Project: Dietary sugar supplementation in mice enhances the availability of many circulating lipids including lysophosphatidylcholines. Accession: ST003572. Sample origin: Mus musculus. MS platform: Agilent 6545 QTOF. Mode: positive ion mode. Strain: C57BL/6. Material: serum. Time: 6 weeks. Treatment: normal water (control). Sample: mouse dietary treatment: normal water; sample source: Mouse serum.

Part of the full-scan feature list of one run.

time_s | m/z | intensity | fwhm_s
189 | 559.9 | 5.2e2 | 8
189 | 537.9 | 4.5e2 | 11
189 | 499.8 | 6.1e2 | 13
190 | 537.4 | 8.1e2 | 11
190 | 268.3 | 7.8e2 | 6
190 | 640.4 | 6.7e2 | 10
190 | 371.3 | 1.5e3 | 4
190 | 242.9 | 4.1e2 | 45
191 | 499.3 | 1.2e3 | 13
191 | 640.9 | 5.3e2 | 8
191 | 980.6 | 9.3e2 | 13
191 | 515.9 | 5.4e2 | 12
191 | 331.2 | 4.1e2 | 7
191 | 938.6 | 2.9e2 | 6
192 | 515.4 | 8.3e2 | 8
192 | 543.4 | 3.0e2 | 6
192 | 374.3 | 6.8e2 | 8
192 | 477.8 | 5.4e2 | 11
193 | 936.6 | 1.6e3 | 12
193 | 567.4 | 5.5e2 | 8
193 | 471.8 | 5.1e2 | 10
194 | 493.4 | 8.4e2 | 11
194 | 981.6 | 5.0e2 | 13
194 | 592.3 | 3.9e2 | 6
195 | 893.5 | 1.2e3 | 11
195 | 477.3 | 7.6e2 | 14
195 | 493.9 | 5.2e2 | 9
197 | 881.6 | 3.9e2 | 6
198 | 449.8 | 3.5e2 | 6
198 | 390.9 | 3.0e2 | 5
198 | 471.3 | 7.2e2 | 12
199 | 374.9 | 1.9e3 | 195
199 | 849.5 | 1.3e3 | 11
200 | 449.3 | 8.1e2 | 11
200 | 206.2 | 5.9e2 | 5
200 | 494.3 | 2.0e3 | 9
200 | 427.3 | 5.8e2 | 7
200 | 880.6 | 5.4e2 | 10
200 | 806.5 | 3.7e2 | 10
201 | 836.6 | 9.4e2 | 10
